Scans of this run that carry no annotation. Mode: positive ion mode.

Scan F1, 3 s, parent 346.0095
70.0653, 169; 72.9374, 99; 77.0472, 42; 90.9476, 66; 99.0916, 45; 99.9477, 54; 112.0995, 1000; 116.9509, 62; 132.9457, 55; 157.0055, 79; 186.0458, 44; 217.0269, 46; 219.8553, 41; 229.9982, 62; 243.0058, 70; 272.7951, 43; 280.8158, 49; 302.0182, 331; 346.0119, 52

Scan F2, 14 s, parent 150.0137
62.9821, 829; 80.9480, 55; 82.9450, 321; 100.0242, 56; 105.0034, 47; 120.0032, 1000; 128.0193, 106; 150.0139, 493

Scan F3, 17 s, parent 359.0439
62.9821, 93; 96.9219, 26; 132.0032, 90; 134.0188, 45; 135.0029, 32; 138.0524, 45; 146.0188, 45; 160.0345, 37; 189.0606, 23; 191.0405, 36; 199.9904, 195; 204.0243, 138; 226.0059, 38; 255.0327, 76; 257.0483, 86; 269.0482, 553; 271.0640, 25; 287.0586, 172; 301.0381, 127; 315.0534, 48; 359.0437, 1000

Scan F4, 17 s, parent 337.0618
62.9821, 40; 80.9480, 41; 132.0031, 184; 138.0525, 68; 140.0681, 116; 146.0188, 73; 160.0345, 42; 164.0294, 47; 175.0453, 106; 178.0086, 64; 189.0608, 22; 203.0766, 164; 204.0243, 310; 217.0560, 69; 221.0872, 61; 233.0509, 67; 235.0659, 22; 247.0663, 68; 261.0455, 30; 265.0637, 22; 279.0559, 171; 337.0615, 1000

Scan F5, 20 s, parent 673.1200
199.9907, 84; 204.0240, 68; 315.0790, 671; 337.0614, 1000; 381.0255, 379

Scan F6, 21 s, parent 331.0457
56.9653, 476; 72.9600, 59; 125.1073, 108; 128.0016, 57; 142.0175, 96; 144.0333, 87; 164.0230, 121; 172.0276, 64; 181.0651, 68; 199.0753, 251; 200.0229, 77; 201.0549, 81; 213.0544, 64; 217.0862, 120; 225.0547, 684; 231.0645, 87; 243.0651, 723; 261.0755, 135; 269.0442, 381; 287.0546, 1000; 305.0652, 334; 331.0478, 614

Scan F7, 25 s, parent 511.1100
56.9652, 45; 121.9743, 45; 225.0543, 220; 242.8673, 41; 243.0655, 263; 269.0428, 79; 287.0541, 502; 305.0646, 156; 331.0452, 1000; 332.0486, 79

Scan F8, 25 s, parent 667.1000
67.8942, 57; 70.9435, 55; 80.0243, 60; 234.0326, 68; 315.0792, 818; 331.0450, 111; 375.0081, 1000; 405.9774, 74; 421.3757, 77; 654.9273, 90

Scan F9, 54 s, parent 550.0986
112.0995, 48; 146.0600, 185; 188.0704, 1000; 189.0737, 63; 205.0971, 318; 302.0186, 87; 346.0102, 57

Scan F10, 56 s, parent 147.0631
91.0542, 68; 118.0650, 1000; 119.0684, 177; 147.0634, 54

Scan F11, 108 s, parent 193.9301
58.0656, 252; 107.0489, 50; 135.0440, 1000; 188.9245, 49

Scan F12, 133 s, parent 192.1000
53.9105, 33; 57.0335, 44; 133.0639, 57; 192.1020, 1000

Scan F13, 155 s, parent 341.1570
52.0665, 45; 62.9675, 62; 82.0621, 55; 86.0967, 91; 341.1575, 1000

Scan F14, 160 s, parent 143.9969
78.9972, 55; 84.9598, 1000; 97.0075, 194; 102.9703, 252; 120.0236, 598; 120.9812, 115; 122.0192, 858

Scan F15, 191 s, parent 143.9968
56.9653, 43; 60.9579, 48; 78.9972, 46; 84.9598, 1000; 97.0077, 267; 102.0130, 49; 102.9703, 246; 120.0235, 622; 120.9650, 45; 120.9807, 104; 121.9662, 73; 122.0192, 945

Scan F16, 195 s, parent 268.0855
54.9387, 47; 65.9986, 46; 74.9631, 51; 184.9788, 54; 227.0591, 344; 245.0693, 1000; 259.1119, 62; 263.0792, 319

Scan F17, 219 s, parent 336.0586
65.0179, 420; 74.0368, 479; 336.0606, 1000

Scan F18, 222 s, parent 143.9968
84.9598, 894; 97.0076, 204; 102.9702, 211; 120.0236, 474; 120.9807, 93; 121.9660, 88; 122.0192, 1000

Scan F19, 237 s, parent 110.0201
67.0545, 79; 77.9989, 43; 87.0041, 1000; 96.0093, 119

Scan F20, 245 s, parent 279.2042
70.0615, 54; 80.9479, 162; 127.0781, 69; 149.0227, 87; 182.2153, 71; 279.2041, 1000

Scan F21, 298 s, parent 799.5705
213.1640, 76; 355.2633, 1000; 356.2683, 118; 373.2732, 379

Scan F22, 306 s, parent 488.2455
55.0585, 42; 60.0150, 41; 411.1977, 507; 412.2025, 70; 429.2087, 651; 430.2132, 119; 447.2196, 1000; 448.2179, 69

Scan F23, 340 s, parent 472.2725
80.9479, 352; 166.8218, 57; 180.7941, 53; 201.0565, 56; 213.2567, 51; 247.8657, 52; 266.2392, 57; 357.0384, 61; 413.2358, 66; 431.2471, 423; 449.2578, 1000; 450.2597, 111

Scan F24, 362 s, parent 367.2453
75.9952, 28; 90.9766, 34; 215.9344, 33; 264.9873, 135; 296.0647, 31; 324.0024, 123; 367.2455, 1000

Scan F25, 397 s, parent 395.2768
234.9045, 19; 265.0518, 18; 331.9175, 21; 395.2778, 1000

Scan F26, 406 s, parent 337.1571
72.9373, 50; 81.0701, 53; 253.0882, 63; 271.0991, 179; 273.1146, 440; 291.1251, 1000; 296.1314, 72; 309.1351, 73; 314.1424, 134

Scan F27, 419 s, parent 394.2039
59.0257, 44; 72.9373, 41; 76.9356, 43; 86.9546, 48; 107.0473, 45; 351.1606, 156; 353.1773, 578; 354.1805, 58; 371.1889, 1000; 372.1902, 70; 382.0288, 54

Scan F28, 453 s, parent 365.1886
72.9373, 49; 279.1039, 149; 281.1196, 235; 283.1351, 94; 297.1141, 56; 299.1296, 230; 301.1456, 1000; 302.1489, 72; 319.1565, 819; 320.1597, 82; 324.1621, 52; 337.1664, 79

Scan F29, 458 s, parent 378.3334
70.0655, 131; 74.9859, 47; 116.0707, 401; 270.8675, 69; 378.3357, 1000

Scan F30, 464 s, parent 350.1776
72.9375, 73; 305.1189, 143; 307.1338, 544; 309.1505, 927; 310.1521, 63; 325.1461, 71; 327.1618, 1000; 328.1637, 117; 350.1789, 50

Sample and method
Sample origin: Rattus norvegicus
MS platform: Q Exactive
Preparation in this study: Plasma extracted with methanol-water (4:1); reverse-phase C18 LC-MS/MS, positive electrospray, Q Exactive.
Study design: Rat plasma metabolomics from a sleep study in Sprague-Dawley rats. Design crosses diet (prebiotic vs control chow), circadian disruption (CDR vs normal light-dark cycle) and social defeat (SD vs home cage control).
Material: blood plasma
Treatment: control diet
Method: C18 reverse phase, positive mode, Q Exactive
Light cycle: normal light-dark
Strain: Sprague-Dawley
Latitude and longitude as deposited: 40.10 N, 102.50 W
Time: day 60
Extract: methanol-water (4:1)
Data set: ONR Primary - Rat - plasma
